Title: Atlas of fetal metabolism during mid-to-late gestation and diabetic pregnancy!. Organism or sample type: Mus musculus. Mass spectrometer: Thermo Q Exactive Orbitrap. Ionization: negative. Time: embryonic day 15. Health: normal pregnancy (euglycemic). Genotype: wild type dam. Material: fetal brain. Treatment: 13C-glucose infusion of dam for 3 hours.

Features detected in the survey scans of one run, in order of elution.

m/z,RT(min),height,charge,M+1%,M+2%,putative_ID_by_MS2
124.024,7.23,4.1e5,-,-,-,
755.130,7.23,2.5e5,-,-,-,
315.048,7.23,2.3e5,-,-,-,
300.037,7.28,1.1e7,1,9,4,
91.048,7.28,8.6e5,-,-,-,
387.162,7.28,7.3e5,1,16,-,
270.074,7.28,3.7e5,1,18,-,
636.170,7.28,3.6e5,-,-,-,
380.088,7.28,3.2e5,-,-,-,
88.047,7.28,2.7e5,-,-,-,
112.986,7.28,2.4e5,-,-,-,
88.038,7.33,2.4e7,1,4,1,
130.060,7.33,2.4e7,1,4,-,
359.040,7.33,3.6e6,1,14,3,
471.066,7.33,1.9e6,1,15,-,
174.996,7.33,1.1e6,1,8,-,
358.043,7.33,9.7e5,-,-,-,
511.156,7.33,9.0e5,1,11,9,
255.075,7.33,7.6e5,-,-,-,
386.143,7.33,7.5e5,1,9,-,
261.130,7.33,7.5e5,1,10,-,
190.033,7.33,7.2e5,1,8,-,
175.030,7.33,6.9e5,-,-,-,
787.110,7.33,3.9e5,1,34,17,
145.039,7.33,2.4e5,-,-,-,
102.018,7.33,2.4e5,-,-,-,
175.022,7.38,1.3e8,1,7,1,
346.053,7.38,1.3e7,1,11,2,
351.054,7.38,1.1e7,1,13,3,
115.002,7.38,1.4e6,1,6,-,
365.033,7.38,4.6e5,1,13,13,
87.007,7.38,3.7e5,-,-,-,
99.007,7.38,3.0e5,-,-,-,
349.038,7.38,2.9e5,-,-,-,
131.057,7.38,2.8e5,-,-,-,
88.030,7.38,2.6e5,-,-,-,
276.129,7.38,2.4e5,-,-,-,
145.060,7.43,3.6e7,1,10,7,
174.015,7.43,4.8e6,1,19,-,
662.096,7.43,3.0e6,1,28,8,
112.050,7.43,1.3e6,1,5,-,
174.998,7.43,1.1e6,1,8,-,
127.049,7.43,9.2e5,1,11,7,
175.050,7.43,7.8e5,1,9,-,
540.049,7.43,4.0e5,1,23,-,
522.083,7.43,3.4e5,1,33,-,
793.165,7.43,3.0e5,1,30,-,
125.016,7.43,2.7e5,-,-,-,
131.044,7.48,5.1e6,1,5,-,
371.080,7.48,1.9e6,1,15,4,
108.010,7.48,6.0e5,-,-,-,
113.034,7.48,4.5e5,-,-,-,
175.038,7.53,2.4e5,-,-,-,
367.049,7.58,2.8e6,1,14,-,
385.059,7.58,1.4e6,1,15,-,
379.066,7.58,4.8e5,1,17,-,
350.046,7.58,3.4e5,-,-,-,
175.006,7.58,3.1e5,-,-,-,
471.101,7.58,2.9e5,1,10,-,
431.087,7.63,1.6e6,1,15,9,
218.065,7.63,4.1e5,-,-,-,
152.532,7.68,1.3e6,2,11,-,
104.033,7.68,1.2e6,-,-,-,
337.075,7.68,3.2e5,-,-,-,
364.085,7.68,3.1e5,1,28,-,
146.044,7.73,4.6e7,-,-,-,
306.074,7.73,2.6e7,1,11,4,
149.054,7.73,1.6e6,1,11,-,
154.060,7.73,1.3e6,-,-,-,
322.075,7.73,4.9e5,1,30,25,
390.077,7.73,3.8e5,1,12,-,
521.128,7.73,2.5e5,1,25,-,
307.112,7.73,2.5e5,1,14,-,
102.054,7.78,4.7e6,-,-,-,
188.054,7.78,3.0e6,1,11,8,
338.070,7.78,5.9e5,1,30,26,
231.060,7.78,4.5e5,1,9,-,
130.040,7.78,4.4e5,-,-,-,
146.023,7.78,2.5e5,-,-,-,
214.046,7.83,1.1e7,1,5,1,
161.043,7.83,3.9e6,1,11,26,
489.138,7.83,5.0e5,1,20,-,
261.071,7.83,4.8e5,1,14,-,
146.038,7.83,4.4e5,-,-,-,
146.050,7.83,3.2e5,-,-,-,
146.044,7.88,6.8e7,-,-,-,
96.968,7.88,1.8e7,-,-,-,
147.047,7.88,1.6e7,-,-,-,
148.050,7.88,1.4e7,1,17,5,
128.033,7.88,2.9e6,-,-,-,
104.033,7.88,2.0e6,1,6,-,
78.957,7.88,1.2e6,-,-,-,
103.057,7.88,8.2e5,-,-,-,
129.036,7.88,6.1e5,-,-,-,
397.111,7.88,4.6e5,-,-,-,
104.061,7.88,4.1e5,-,-,-,
168.026,7.88,2.3e5,-,-,-,
244.057,7.93,2.6e7,1,7,2,
182.056,7.93,6.0e6,1,5,-,
329.109,7.93,1.9e6,1,28,23,
122.983,7.93,1.2e6,-,-,-,
427.121,7.93,7.0e5,1,13,-,
152.010,7.93,6.4e5,1,5,-,
280.033,7.93,6.2e5,-,-,-,
225.062,7.93,4.6e5,-,-,-,
168.041,7.93,4.0e5,-,-,-,
200.067,7.93,3.3e5,-,-,-,
365.122,7.93,3.0e5,-,-,-,
95.960,7.93,2.7e5,1,14,-,
96.968,7.98,1.6e7,-,-,-,
88.038,7.98,6.6e5,-,-,-,
74.023,7.98,6.2e5,-,-,-,
350.070,7.98,4.5e5,1,17,-,
174.045,7.98,4.4e5,-,-,-,
110.983,7.98,4.3e5,-,-,-,
174.054,8.03,3.0e5,-,-,-,
174.038,8.08,1.2e8,1,8,1,
130.049,8.08,2.4e6,1,6,5,
160.059,8.08,1.6e6,1,6,-,
114.018,8.08,8.9e5,1,6,-,
131.080,8.08,5.0e5,-,-,-,
175.036,8.08,4.7e5,-,-,-,
156.028,8.08,4.1e5,1,9,-,
334.123,8.08,2.5e5,1,10,-,
132.028,8.14,1.2e7,1,16,8,
147.028,8.14,3.5e6,-,-,-,
349.086,8.14,3.3e5,1,16,-,
166.027,8.14,3.0e5,-,-,-,
134.045,8.19,1.4e6,1,6,-,
300.046,8.19,7.3e5,1,9,4,
174.065,8.19,5.0e5,-,-,-,
366.065,8.24,6.1e5,1,13,5,
273.036,8.24,3.1e5,-,-,-,
171.004,8.29,7.0e6,1,10,5,
487.096,8.29,5.8e6,1,16,3,Citicoline; C14H26N4O11P2 [M-H]-
346.052,8.29,8.8e5,1,18,10,
428.023,8.29,6.7e5,-,-,-,
384.075,8.29,3.7e5,1,16,-,
304.042,8.29,2.3e5,1,27,26,
191.017,8.34,8.7e6,1,7,1,
147.028,8.34,5.7e6,-,-,-,
209.028,8.34,3.8e6,1,5,-,
87.007,8.34,4.2e5,1,4,-,
429.054,8.34,3.1e5,1,12,-,
343.017,8.34,2.9e5,1,19,13,
280.101,8.34,2.4e5,-,-,-,
363.031,8.39,1.5e6,1,17,9,
381.041,8.39,1.1e6,1,19,66,
78.957,8.39,4.6e5,-,-,-,
366.040,8.39,2.5e5,-,-,-,
323.026,8.44,3.1e6,1,10,3,
401.054,8.44,1.4e6,1,14,4,
419.065,8.44,9.6e5,1,16,-,
606.069,8.49,1.2e7,1,22,9,
210.026,8.49,2.9e6,1,3,1,
302.531,8.49,1.8e6,2,20,-,
298.021,8.49,3.3e5,1,10,-,
316.032,8.49,2.9e5,1,11,-,
515.051,8.49,2.7e5,1,20,-,
426.019,8.55,1.7e7,1,12,-,
78.957,8.55,1.6e6,-,-,-,
465.998,8.55,4.3e5,1,24,13,
148.031,8.55,3.8e5,-,-,-,
613.135,8.55,3.1e5,1,24,11,
117.017,8.60,4.1e6,-,-,-,
118.021,8.60,8.2e5,-,-,-,
112.038,8.60,7.3e5,1,12,5,
190.016,8.60,5.6e5,-,-,-,
119.024,8.60,5.0e5,-,-,-,
567.036,8.60,2.7e5,1,17,-,
243.025,8.65,3.2e5,-,-,-,
140.010,8.70,4.4e7,1,2,1,
281.029,8.70,5.0e6,1,4,2,
78.957,8.70,2.4e6,-,-,-,
239.032,8.70,1.2e6,1,6,4,
422.047,8.70,4.0e5,-,-,-,
704.082,8.70,2.3e5,-,-,-,
139.993,8.75,3.1e5,-,-,-,
303.010,8.75,2.7e5,-,-,-,
145.012,8.80,1.4e6,-,-,-,
347.037,8.80,3.9e5,1,14,-,
193.033,8.80,3.3e5,1,7,-,
140.028,8.80,3.0e5,-,-,-,
146.015,8.80,2.9e5,-,-,-,
266.086,8.80,2.4e5,-,-,-,
333.056,8.86,1.5e6,1,11,2,
237.986,8.91,2.5e6,1,2,-,
322.042,8.91,5.6e5,1,9,-,
335.963,8.91,4.0e5,-,-,-,
307.005,8.96,4.6e5,1,7,-,
288.994,8.96,4.3e5,-,-,-,
433.939,8.96,2.7e5,-,-,-,
523.994,8.96,2.4e5,-,-,-,
531.915,8.96,2.4e5,-,-,-,
96.968,9.01,2.3e7,1,0,1,
140.915,9.01,2.8e5,-,-,-,
387.114,9.01,2.8e5,-,-,-,
238.892,9.01,2.7e5,-,-,-,
194.944,9.06,4.0e7,1,0,2,
179.054,9.06,3.1e7,1,7,1,
292.921,9.06,1.4e7,1,0,3,
176.934,9.06,1.0e7,-,-,-,
445.049,9.06,3.2e6,1,13,3,
390.897,9.06,1.3e6,-,-,-,
222.060,9.06,3.4e5,-,-,-,
512.818,9.06,2.9e5,-,-,-,
133.030,9.06,2.9e5,-,-,-,
133.012,9.12,5.4e7,-,-,-,
134.015,9.12,1.3e7,1,3,12,
135.019,9.12,7.3e6,-,-,-,
277.031,9.12,6.1e6,1,6,2,
115.002,9.12,4.1e6,1,17,8,
259.020,9.12,1.8e6,1,17,9,
254.911,9.12,1.7e6,-,-,-,
356.996,9.12,1.4e6,1,17,11,
321.060,9.12,1.2e6,1,31,16,
334.877,9.12,8.3e5,1,6,-,
285.017,9.12,5.4e5,1,6,-,
161.043,9.12,4.9e5,-,-,-,
275.020,9.12,4.3e5,-,-,-,
230.989,9.12,3.4e5,1,22,12,
236.900,9.12,2.9e5,-,-,-,
158.923,9.12,2.7e5,-,-,-,
320.064,9.12,2.7e5,-,-,-,
359.116,9.12,2.6e5,-,-,-,
71.012,9.12,2.6e5,-,-,-,
238.975,9.12,2.4e5,1,23,14,
352.887,9.12,2.4e5,-,-,-,
174.945,9.17,5.2e5,-,-,-,
412.879,9.17,4.1e5,-,-,-,
133.028,9.17,3.8e5,-,-,-,
216.926,9.17,3.4e5,-,-,-,
299.012,9.17,2.4e5,1,9,-,
168.988,9.22,1.5e6,1,10,18,
289.031,9.22,1.1e6,1,33,23,
387.007,9.22,7.4e5,1,31,26,
395.060,9.22,5.3e5,1,15,-,
266.965,9.22,5.2e5,1,8,-,
314.903,9.22,4.5e5,-,-,-,
189.049,9.22,4.1e5,-,-,-,
133.007,9.22,3.7e5,-,-,-,
171.998,9.22,2.9e5,-,-,-,
319.041,9.28,2.6e5,1,26,22,
207.012,9.33,7.5e6,1,6,1,
314.016,9.33,1.4e6,1,9,5,
304.989,9.33,4.3e5,1,7,-,
377.009,9.33,3.8e5,1,18,15,
135.028,9.38,1.0e7,1,4,1,
415.033,9.38,2.5e5,1,14,-,
423.019,9.38,2.3e5,-,-,-,
565.043,9.43,3.0e6,1,35,22,
404.011,9.43,9.2e5,1,11,-,
568.053,9.43,5.4e5,1,46,27,
152.984,9.43,4.9e5,-,-,-,
571.063,9.43,3.4e5,1,14,-,
195.990,9.48,2.5e6,1,4,4,
425.077,9.48,1.2e6,1,15,8,
124.005,9.48,7.2e5,-,-,-,
152.000,9.48,4.2e5,-,-,-,
241.010,9.54,5.0e5,1,6,-,
505.984,9.59,1.2e7,1,13,4,
402.992,9.59,4.2e6,1,12,4,
527.953,9.59,4.2e6,1,26,14,
263.473,9.59,2.6e6,2,25,-,
362.048,9.59,1.9e6,1,12,2,
426.019,9.59,1.4e6,1,11,4,
264.472,9.59,3.2e5,-,-,-,
603.960,9.59,2.9e5,1,15,-,
625.929,9.59,2.8e5,1,27,19,
500.968,9.59,2.6e5,1,12,-,
516.968,9.64,3.1e5,2,47,-,
259.020,9.70,2.8e6,1,15,8,
241.057,9.70,1.6e6,1,6,-,
356.996,9.70,4.1e5,-,-,-,
265.040,9.70,2.8e5,-,-,-,
262.030,9.70,2.4e5,-,-,-,
563.108,9.85,2.9e5,1,26,14,
401.057,9.90,5.6e6,1,13,4,
151.036,9.90,1.3e6,2,11,-,
130.031,9.90,4.3e5,-,-,-,
461.023,9.90,3.0e5,1,14,-,
303.081,9.96,1.5e7,1,13,2,spaglumic acid; C11H16N2O8 [M-H]-
285.071,9.96,2.4e6,1,12,2,C11H13N2O7-
607.169,9.96,1.3e6,1,25,8,C22H31N4O16-
402.008,9.96,5.5e5,1,8,-,
489.072,9.96,4.0e5,1,22,12,
325.063,9.96,3.3e5,1,10,-,
184.983,9.96,2.5e5,1,8,-,
146.044,10.01,4.9e5,1,5,-,
190.033,10.01,4.1e5,1,7,-,
289.066,10.12,5.6e5,1,11,-,
611.140,10.18,1.3e7,1,27,10,
305.066,10.18,3.3e6,2,26,-,
633.122,10.18,5.7e5,1,27,9,
236.021,10.18,4.7e5,1,10,4,
709.114,10.18,3.9e5,1,27,13,
588.070,10.23,3.7e5,1,21,5,
96.958,10.28,8.1e5,-,-,-,
88.986,10.28,6.0e5,-,-,-,
535.080,10.28,4.2e5,2,44,-,
261.071,10.34,6.5e5,1,10,-,
138.968,10.40,2.8e5,-,-,-,
96.958,10.45,7.3e6,-,-,-,
194.925,10.45,5.8e6,-,-,-,
174.935,10.45,5.3e5,-,-,-,
196.921,10.45,5.2e5,-,-,-,
216.907,10.45,4.4e5,-,-,-,
98.954,10.45,3.8e5,-,-,-,
270.923,10.45,3.1e5,-,-,-,
118.940,10.45,2.8e5,-,-,-,
96.968,10.57,1.2e6,-,-,-,
442.013,10.62,1.5e6,1,12,3,
173.007,10.68,1.6e6,-,-,-,
482.957,10.68,1.5e6,1,12,4,
504.926,10.68,6.0e5,1,24,15,
129.017,10.68,5.5e5,-,-,-,
174.010,10.68,4.7e5,-,-,-,
251.960,10.68,4.0e5,2,23,-,
175.014,10.68,3.6e5,-,-,-,
191.017,10.74,2.2e7,-,-,-,
192.021,10.74,6.5e6,-,-,-,
193.024,10.74,5.5e6,-,-,-,
194.028,10.74,1.4e6,-,-,-,
111.007,10.74,7.4e5,-,-,-,
195.031,10.74,3.5e5,1,16,-,
294.991,10.74,2.5e5,1,27,23,
112.010,10.74,2.3e5,-,-,-,
166.052,10.96,1.0e6,-,-,-,
481.973,10.96,2.6e5,1,11,-,
304.076,11.08,4.8e5,1,9,-,
462.063,11.13,4.0e5,1,36,18,
240.869,11.42,2.9e5,-,-,-,
129.017,11.59,3.6e5,1,6,-,
579.022,11.59,3.0e5,1,22,10,
521.979,11.71,3.4e5,1,13,4,
543.947,11.71,2.5e5,1,27,18,
116.927,12.00,2.7e6,-,-,-,
194.904,12.00,2.1e6,-,-,-,
195.904,12.00,3.3e5,1,8,-,
117.927,12.00,2.7e5,1,8,-,
272.881,12.00,2.4e5,-,-,-,
166.052,12.06,1.1e6,-,-,-,
172.956,12.23,5.5e5,-,-,-,
169.096,12.29,3.2e5,1,9,-,
319.061,12.29,2.9e5,-,-,-,
145.096,12.35,4.9e6,1,6,-,
191.017,12.45,1.8e6,-,-,-,
342.041,12.45,1.4e6,-,-,-,
192.021,12.45,4.5e5,-,-,-,
193.024,12.45,3.9e5,-,-,-,
320.060,12.50,6.1e7,1,12,3,C11H14NO10-
302.049,12.50,1.3e7,1,13,2,C11H12NO9-
159.525,12.50,4.4e6,2,12,-,
641.127,12.50,1.9e6,1,27,9,C22H29N2O20-
240.049,12.50,1.3e6,1,11,-,
663.110,12.50,9.4e5,1,27,9,
216.049,12.50,8.2e5,1,9,-,
419.984,12.50,6.9e5,1,20,6,
128.525,12.50,4.1e5,-,-,-,
110.022,12.50,3.5e5,1,5,-,
418.036,12.50,3.3e5,1,17,-,
146.044,12.50,3.2e5,1,8,-,
111.007,12.50,3.0e5,1,10,-,
364.023,12.67,2.3e5,1,15,-,
194.904,12.78,1.1e6,-,-,-,
96.968,12.83,5.1e5,-,-,-,
173.102,13.00,6.3e6,1,7,1,
172.956,13.00,8.2e5,-,-,-,
195.084,13.00,7.2e5,1,7,-,
131.080,13.00,4.3e5,1,5,2,
369.195,13.00,3.4e5,1,13,-,
166.052,13.17,1.0e6,-,-,-,
449.101,13.49,2.4e5,1,22,10,
187.118,13.61,6.7e5,1,6,-,
238.890,13.89,7.8e5,-,-,-,
318.855,14.25,5.2e5,-,-,-,
94.991,14.95,3.4e5,-,-,-,
94.979,15.43,1.1e6,-,-,-,
166.052,15.83,1.1e6,-,-,-,
250.946,16.69,2.3e5,-,-,-,
94.991,16.93,5.0e5,-,-,-,
94.991,17.15,5.2e5,-,-,-,
94.991,17.55,5.2e5,-,-,-,
100.984,18.13,7.9e6,-,-,-,
166.955,18.18,1.3e6,-,-,-,
400.864,18.29,2.0e6,1,6,1,
347.883,18.29,8.3e5,1,4,-,
367.879,18.29,8.3e5,1,6,-,
612.791,18.29,6.5e5,1,8,-,
440.857,18.29,5.7e5,1,6,-,
824.719,18.29,5.0e5,1,10,5,
506.828,18.29,4.5e5,1,6,-,
718.755,18.29,3.6e5,1,13,-,
559.809,18.29,2.8e5,-,-,-,
665.773,18.29,2.8e5,1,12,-,
930.682,18.29,2.6e5,1,11,-,
579.805,18.29,2.5e5,1,12,-,
228.930,18.35,3.5e6,1,2,2,
140.976,18.35,3.1e6,1,1,1,
144.973,18.35,2.2e6,1,3,1,
